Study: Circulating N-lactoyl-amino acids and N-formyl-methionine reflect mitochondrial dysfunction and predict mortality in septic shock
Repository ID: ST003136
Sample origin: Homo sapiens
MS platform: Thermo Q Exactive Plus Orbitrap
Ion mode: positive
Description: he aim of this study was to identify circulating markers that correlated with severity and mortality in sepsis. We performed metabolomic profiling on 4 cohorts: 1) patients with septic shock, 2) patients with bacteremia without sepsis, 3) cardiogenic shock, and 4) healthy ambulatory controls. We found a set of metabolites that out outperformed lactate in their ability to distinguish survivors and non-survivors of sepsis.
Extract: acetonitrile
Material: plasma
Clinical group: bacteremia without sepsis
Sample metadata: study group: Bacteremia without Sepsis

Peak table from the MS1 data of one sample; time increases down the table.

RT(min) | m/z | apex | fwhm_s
6.72 | 101.047 | 2.5e5 | 6
6.72 | 101.071 | 2.3e5 | 63
6.72 | 140.002 | 2.3e5 | 8
6.74 | 83.060 | 4.6e5 | 12
6.74 | 683.065 | 1.7e5 | 14
6.76 | 293.061 | 4.3e5 | 3
6.78 | 203.139 | 3.6e5 | 14
6.78 | 318.088 | 3.5e5 | 16
6.78 | 350.119 | 3.1e5 | 3
6.78 | 158.092 | 1.4e5 | 5
6.80 | 332.057 | 1.2e6 | 21
6.80 | 407.214 | 6.2e5 | 8
6.80 | 419.177 | 3.1e5 | 9
6.80 | 78.768 | 2.7e5 | 22
6.80 | 937.207 | 2.0e5 | 6
6.80 | 263.124 | 1.7e5 | 18
6.80 | 317.065 | 1.7e5 | 9
6.80 | 276.119 | 9.8e4 | 15
6.80 | 201.044 | 5.7e4 | 5
6.82 | 118.123 | 3.3e5 | 8
6.82 | 646.119 | 1.8e5 | 11
6.82 | 104.992 | 1.6e5 | 78
6.82 | 309.093 | 1.3e5 | 6
6.82 | 256.300 | 1.2e5 | 122
6.82 | 331.197 | 9.6e4 | 6
6.82 | 104.107 | 8.9e4 | 47
6.82 | 76.076 | 8.2e4 | 8
6.82 | 721.103 | 7.4e4 | 8
6.82 | 130.159 | 7.2e4 | 261
6.84 | 363.223 | 3.6e5 | 6
6.84 | 90.055 | 1.4e5 | 39
6.84 | 72.081 | 1.2e5 | 35
6.84 | 268.103 | 8.4e4 | 5
6.84 | 217.107 | 7.3e4 | 13
6.84 | 76.039 | 4.9e4 | 11
6.86 | 122.081 | 5.4e5 | 7
6.86 | 317.056 | 3.9e5 | 228
6.86 | 393.057 | 3.3e5 | 15
6.86 | 403.084 | 1.7e5 | 6
6.86 | 159.113 | 1.1e5 | 14
6.86 | 959.189 | 8.5e4 | 12
6.86 | 263.088 | 7.8e4 | 11
6.86 | 111.092 | 5.8e4 | 147
6.86 | 523.072 | 5.0e4 | 5
6.88 | 451.167 | 6.9e5 | 5
6.88 | 473.149 | 6.2e5 | 5
6.88 | 555.053 | 6.0e5 | 25
6.88 | 323.181 | 4.1e5 | 6
6.88 | 85.040 | 1.9e5 | 449
6.88 | 329.201 | 1.9e5 | 5
6.88 | 192.050 | 9.2e4 | 38
6.88 | 350.020 | 6.9e4 | 6
6.88 | 312.156 | 6.8e4 | 13
6.88 | 279.159 | 6.4e4 | 21
6.88 | 106.050 | 6.1e4 | 15
6.88 | 329.006 | 5.7e4 | 22
6.88 | 132.085 | 5.6e4 | 6
6.88 | 204.123 | 5.4e4 | 11
6.88 | 705.048 | 5.1e4 | 19
6.90 | 451.203 | 1.2e6 | 11
6.90 | 282.058 | 5.2e5 | 8
6.90 | 629.153 | 3.2e5 | 17
6.90 | 351.013 | 2.0e5 | 18
6.90 | 344.014 | 1.9e5 | 24
6.90 | 667.099 | 1.9e5 | 21
6.90 | 351.213 | 1.7e5 | 6
6.90 | 120.011 | 1.2e5 | 33
6.90 | 119.090 | 1.1e5 | 356
6.90 | 132.102 | 1.0e5 | 85
6.90 | 387.151 | 9.4e4 | 6
6.90 | 109.060 | 9.4e4 | 34
6.90 | 357.233 | 9.2e4 | 5
6.90 | 146.118 | 9.2e4 | 24
6.90 | 178.090 | 9.1e4 | 37
6.90 | 557.048 | 8.4e4 | 21
6.90 | 375.188 | 7.3e4 | 5
6.90 | 148.060 | 7.0e4 | 25
6.90 | 329.096 | 6.9e4 | 15
6.92 | 130.050 | 1.2e6 | 8
6.92 | 114.066 | 4.1e5 | 82
6.92 | 188.176 | 1.6e5 | 61
6.92 | 302.020 | 1.5e5 | 12
6.92 | 342.188 | 1.1e5 | 5
6.92 | 192.106 | 1.0e5 | 33
6.92 | 408.180 | 9.4e4 | 22
6.92 | 98.071 | 8.0e4 | 322
6.92 | 315.137 | 7.3e4 | 14
6.92 | 481.132 | 6.0e4 | 14
6.92 | 981.171 | 4.8e4 | 12
6.94 | 75.055 | 4.2e5 | 12
6.94 | 110.071 | 3.6e5 | 12
6.94 | 556.056 | 1.3e5 | 24
6.94 | 141.066 | 6.5e4 | 15
6.94 | 264.119 | 6.0e4 | 17
6.96 | 104.071 | 3.1e5 | 19
6.96 | 350.229 | 9.4e4 | 7
6.96 | 375.018 | 6.3e4 | 32
6.96 | 232.140 | 5.7e4 | 6
6.96 | 129.139 | 5.5e4 | 12
6.97 | 301.170 | 1.1e6 | 6
6.97 | 337.062 | 8.4e5 | 34
6.97 | 88.076 | 4.8e5 | 19
6.97 | 337.142 | 2.8e5 | 23
6.97 | 241.070 | 2.8e5 | 31
6.97 | 171.076 | 1.4e5 | 49
6.97 | 148.080 | 1.3e5 | 36
6.97 | 176.103 | 1.2e5 | 33
6.97 | 137.071 | 6.9e4 | 51
6.97 | 300.167 | 6.8e4 | 7
6.97 | 682.063 | 5.9e4 | 14
6.97 | 110.060 | 5.5e4 | 12
6.97 | 457.011 | 5.4e4 | 10
6.99 | 191.103 | 1.3e6 | 40
6.99 | 157.061 | 7.0e5 | 86
6.99 | 347.017 | 3.7e5 | 34
6.99 | 239.139 | 3.3e5 | 7
6.99 | 359.043 | 2.9e5 | 32
6.99 | 375.008 | 2.6e5 | 28
6.99 | 86.096 | 1.8e5 | 90
6.99 | 353.036 | 1.5e5 | 31
6.99 | 120.066 | 1.1e5 | 40
6.99 | 651.134 | 1.1e5 | 14
6.99 | 255.047 | 1.0e5 | 17
6.99 | 381.026 | 9.9e4 | 31
6.99 | 315.263 | 9.7e4 | 13
6.99 | 689.081 | 8.4e4 | 14
6.99 | 133.061 | 8.2e4 | 42
6.99 | 660.081 | 8.0e4 | 18
6.99 | 396.990 | 7.4e4 | 28
6.99 | 698.029 | 5.7e4 | 22
6.99 | 171.090 | 5.7e4 | 41
6.99 | 673.116 | 5.3e4 | 8
6.99 | 251.160 | 5.3e4 | 5
6.99 | 451.005 | 5.0e4 | 30
7.01 | 255.134 | 3.3e5 | 8
7.01 | 332.193 | 1.4e5 | 6
7.01 | 390.982 | 8.8e4 | 32
7.01 | 370.999 | 8.2e4 | 20
7.01 | 158.081 | 5.7e4 | 38
7.03 | 247.140 | 3.5e5 | 8
7.03 | 219.134 | 1.4e5 | 10
7.03 | 88.039 | 1.1e5 | 26
7.05 | 315.186 | 7.5e5 | 7
7.05 | 291.155 | 2.2e5 | 8
7.05 | 297.175 | 1.1e5 | 8
7.09 | 571.069 | 7.6e4 | 10
7.09 | 577.085 | 5.6e4 | 9
7.12 | 130.050 | 1.4e6 | 27
7.12 | 177.087 | 1.4e6 | 40
7.12 | 263.013 | 6.2e5 | 33
7.12 | 128.954 | 5.7e5 | 13
7.12 | 284.995 | 1.7e5 | 34
7.12 | 257.074 | 1.3e5 | 27
7.12 | 429.023 | 7.6e4 | 30
7.12 | 315.269 | 6.3e4 | 9
7.12 | 194.103 | 6.1e4 | 54
7.12 | 593.051 | 4.9e4 | 12
7.14 | 495.193 | 1.2e5 | 11
7.14 | 198.037 | 7.3e4 | 31
7.14 | 291.166 | 6.3e4 | 6
7.14 | 351.103 | 6.2e4 | 6
7.14 | 211.069 | 5.6e4 | 29
7.14 | 383.965 | 5.4e4 | 32
7.16 | 233.150 | 1.2e6 | 6
7.16 | 144.102 | 1.1e5 | 6
7.18 | 225.123 | 5.4e5 | 7
7.20 | 204.134 | 3.3e5 | 11
7.20 | 223.075 | 5.4e4 | 13
7.22 | 302.135 | 8.8e5 | 11
7.22 | 226.116 | 1.0e5 | 15
7.22 | 375.099 | 9.7e4 | 55
7.22 | 242.090 | 8.0e4 | 14
7.22 | 227.064 | 7.7e4 | 21
7.24 | 110.071 | 7.9e5 | 35
7.24 | 278.987 | 4.8e5 | 23
7.24 | 359.124 | 1.6e5 | 56
7.24 | 389.973 | 1.4e5 | 34
7.26 | 122.081 | 1.4e6 | 73
7.26 | 276.156 | 1.1e5 | 9
7.26 | 430.162 | 7.9e4 | 55
7.26 | 262.051 | 7.4e4 | 13
7.26 | 185.033 | 6.6e4 | 45
7.26 | 258.145 | 5.7e4 | 5
7.28 | 184.074 | 1.2e6 | 13
7.28 | 196.010 | 8.7e4 | 24
7.28 | 281.049 | 6.9e4 | 52
7.28 | 306.977 | 6.2e4 | 39
7.28 | 446.136 | 5.8e4 | 56
7.28 | 157.074 | 5.3e4 | 33
7.30 | 206.055 | 8.9e4 | 14
7.30 | 290.171 | 5.9e4 | 6
7.30 | 258.663 | 5.4e4 | 9
7.32 | 178.059 | 6.6e4 | 46
7.32 | 232.141 | 5.3e4 | 9
7.37 | 304.162 | 2.7e5 | 8
7.39 | 279.155 | 2.4e5 | 13
7.39 | 169.058 | 1.1e5 | 49
7.39 | 290.146 | 1.1e5 | 12
7.39 | 288.167 | 9.9e4 | 8
7.39 | 263.160 | 9.8e4 | 14
